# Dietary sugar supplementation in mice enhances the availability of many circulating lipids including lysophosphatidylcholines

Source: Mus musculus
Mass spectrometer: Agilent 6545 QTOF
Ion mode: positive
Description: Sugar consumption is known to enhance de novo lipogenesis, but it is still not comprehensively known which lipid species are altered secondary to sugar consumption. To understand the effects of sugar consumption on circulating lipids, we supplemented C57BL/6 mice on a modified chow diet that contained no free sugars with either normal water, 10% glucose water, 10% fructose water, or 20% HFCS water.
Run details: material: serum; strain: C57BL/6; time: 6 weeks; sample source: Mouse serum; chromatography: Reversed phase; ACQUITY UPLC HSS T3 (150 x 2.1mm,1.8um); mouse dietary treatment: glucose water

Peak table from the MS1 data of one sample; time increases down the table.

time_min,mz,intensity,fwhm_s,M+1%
11.59,848.5,3.7e2,23,-
11.60,479.4,6.1e2,7,-
11.60,716.4,3.5e2,10,-
11.61,391.3,1.1e3,7,37
11.61,429.2,3.6e2,4,-
11.62,478.4,1.6e3,6,-
11.62,492.4,5.9e2,5,-
11.62,660.5,4.2e2,5,-
11.62,704.5,2.9e2,6,-
11.63,214.9,2.9e2,10,-
11.64,968.8,3.3e2,3,-
11.66,946.8,2.9e2,5,-
11.68,440.5,5.0e2,7,-
11.68,990.7,3.0e2,25,-
11.71,860.7,1.1e3,7,50
11.72,324.3,3.6e2,7,-
11.72,892.5,2.6e2,5,-
11.73,660.8,4.8e2,30,-
11.73,968.8,3.6e2,6,-
11.76,792.8,4.4e2,4,-
11.76,456.8,4.1e2,26,-
11.80,792.8,4.7e2,2,-
11.81,816.6,1.0e3,7,-
11.83,472.4,6.1e2,6,-
11.83,224.9,3.4e2,17,-
11.84,354.3,1.7e3,6,31
11.84,536.4,7.8e2,5,53
11.84,817.6,5.1e2,7,-
11.84,473.4,3.3e2,3,-
11.85,409.3,5.1e2,5,-
11.86,968.8,3.3e2,16,-
11.86,858.7,2.9e2,13,-
11.87,388.3,4.2e2,4,-
11.87,259.2,4.0e2,4,-
11.90,336.3,6.9e2,10,-
11.91,880.7,2.7e2,3,-
11.92,760.5,3.4e2,4,-
11.92,412.9,2.9e2,3,-
11.92,892.5,2.8e2,5,-
11.95,792.8,4.3e2,10,-
11.95,659.5,3.0e2,5,-
11.95,549.4,3.0e2,11,-
11.96,772.6,9.6e2,6,51
11.97,848.5,3.5e2,9,-
11.97,615.5,3.0e2,5,-
11.98,484.4,3.6e2,22,-
11.98,214.9,3.5e2,6,-
11.99,1012.7,2.3e2,3,-
12.01,550.9,3.4e2,12,-
12.02,723.6,1.0e3,7,44
12.02,362.3,4.2e2,3,-
12.03,339.3,3.1e2,6,-
12.06,571.4,4.0e2,11,-
12.06,760.5,3.6e2,8,-
12.07,848.5,4.4e2,11,-
12.07,582.4,3.9e2,3,-
12.07,704.5,2.7e2,6,-
12.10,792.8,5.1e2,11,-
12.10,659.5,2.6e2,5,-
12.10,412.9,3.6e2,8,-
12.10,593.4,3.5e2,6,-
12.12,456.8,3.7e2,7,-
12.13,728.6,8.5e2,7,53
12.13,214.9,3.3e2,5,-
12.14,474.4,4.5e2,9,-
12.17,1094.6,5.4e2,8,-
12.18,528.4,6.1e2,16,-
12.18,434.8,4.5e2,6,-
12.18,224.9,4.1e2,17,-
12.19,458.4,8.1e2,6,-
12.19,860.7,3.3e2,4,-
12.20,325.3,3.1e2,3,-
12.20,440.4,2.8e2,4,-
12.21,456.8,3.8e2,13,-
12.25,1094.9,7.8e2,12,-
12.27,1095.0,7.8e2,13,-
12.27,660.8,5.8e2,69,-
12.27,576.2,3.2e2,4,-
12.28,684.6,7.3e2,10,44
12.28,616.5,4.0e2,4,-
12.29,1094.7,9.6e2,8,36
12.29,236.9,2.6e2,3,-
12.30,760.5,3.9e2,23,-
12.31,412.9,3.3e2,3,-
12.33,473.2,8.7e2,6,42
12.33,1095.2,5.6e2,17,-
12.33,434.8,3.0e2,5,-
12.35,725.4,1.7e3,3,-
12.35,892.5,3.6e2,2,-
12.36,1279.6,5.6e2,3,70
12.36,681.4,3.7e2,4,-
12.37,1095.4,5.0e2,14,-
12.37,1241.6,4.6e2,4,69
12.38,1258.6,8.7e2,4,82
12.38,902.6,7.1e2,7,57
12.38,565.3,6.6e2,7,-
12.38,841.2,4.1e2,5,-
12.38,819.3,3.6e2,4,-
12.38,704.5,3.0e2,2,-
12.39,750.5,7.5e2,6,42
12.39,680.4,7.0e2,7,-
12.40,679.4,8.2e2,10,-
12.40,593.4,3.1e2,2,-
12.40,816.6,2.4e2,6,-
12.44,640.5,6.5e2,5,-
12.44,528.4,4.1e2,33,-
12.46,456.8,3.8e2,5,-
12.46,550.9,3.5e2,9,-
12.50,733.6,3.2e2,4,-
12.54,716.4,3.6e2,9,-
12.54,704.5,3.0e2,7,-
12.56,858.7,3.4e2,9,-
12.57,654.8,2.9e2,3,-
12.57,748.7,2.7e2,9,-
12.59,892.5,3.2e2,5,-
12.61,596.5,6.1e2,10,-
12.62,286.9,2.9e2,7,-
12.64,712.5,1.2e3,4,43
12.64,430.4,5.0e2,5,-
12.64,224.9,4.7e2,38,-
12.66,421.3,5.6e2,6,-
12.67,642.4,1.2e3,4,42
12.68,302.2,6.6e2,8,-
12.68,792.8,6.5e2,4,-
12.68,304.3,3.8e2,4,-
12.68,350.3,3.7e2,3,-
12.68,990.7,3.3e2,5,-
12.68,391.2,3.1e2,2,-
12.68,408.3,8.2e2,8,-
12.68,638.8,7.5e2,39,-
12.68,669.4,5.4e2,4,-
12.68,456.8,5.2e2,11,-
12.68,615.6,4.2e2,8,-
12.68,257.1,4.1e2,6,-
12.68,684.6,3.7e2,5,-
12.69,645.6,8.8e2,4,54
12.69,435.3,8.8e2,5,35
12.69,1094.9,6.8e2,9,-
12.69,647.4,6.3e2,4,-
12.69,1095.1,6.0e2,7,-
12.69,276.3,5.5e2,5,-
12.69,623.6,5.1e2,4,-
12.69,356.4,3.9e2,4,-
12.69,323.2,3.5e2,5,-
12.70,440.9,1.6e3,58,-
12.70,329.2,9.6e2,6,-
12.70,236.9,7.9e2,9,-
12.70,748.7,4.1e2,6,-
12.70,457.3,3.9e2,3,-
12.70,858.7,3.9e2,11,-
12.70,250.2,3.6e2,5,-
12.71,770.8,8.2e2,5,-
12.71,307.3,8.0e2,5,-
12.71,434.8,7.0e2,7,-
12.71,214.9,6.1e2,5,-
12.71,412.9,5.4e2,10,-
12.71,968.8,4.0e2,6,-
12.71,593.6,4.0e2,7,-
12.71,409.3,3.5e2,3,-
12.71,654.8,3.3e2,7,-
12.72,280.3,1.4e3,9,27
12.72,1094.6,6.7e2,9,-
12.72,610.8,5.1e2,5,-
12.72,836.8,4.4e2,22,-
12.72,660.5,3.4e2,4,-
12.73,892.5,3.0e2,10,-
12.73,632.8,4.9e2,11,-
12.74,671.6,5.3e2,4,-
12.75,641.6,4.7e2,2,-
12.75,550.9,4.2e2,9,-
12.75,760.5,4.2e2,52,-
12.76,376.3,1.6e3,10,29
12.76,572.4,3.5e2,3,-
12.76,936.6,3.0e2,4,-
12.76,391.3,2.7e2,4,-
12.77,649.7,9.5e2,4,47
12.78,640.5,2.8e2,8,-
12.80,792.8,4.3e2,5,-
12.80,181.2,3.6e2,3,-
12.81,617.6,5.6e2,8,-
12.81,552.5,4.6e2,5,-
12.81,191.2,3.3e2,4,-
12.82,240.2,1.7e3,7,19
12.82,268.3,1.7e3,8,-
12.82,536.4,8.4e2,6,-
12.83,254.2,1.7e3,7,-
12.83,184.2,1.5e3,7,-
12.83,153.1,6.5e2,7,-
12.83,537.4,5.0e2,7,-
12.83,163.1,4.5e2,4,-
12.83,167.1,3.9e2,5,-
12.83,286.9,3.1e2,10,-
12.83,170.2,1.7e3,6,-
12.83,156.1,1.6e3,6,-
12.84,296.3,1.1e3,7,-
12.84,265.3,4.3e2,7,-
12.85,514.3,4.3e2,5,-
12.85,660.5,3.2e2,5,-
12.86,227.2,3.5e2,6,-
12.86,593.6,3.5e2,4,-
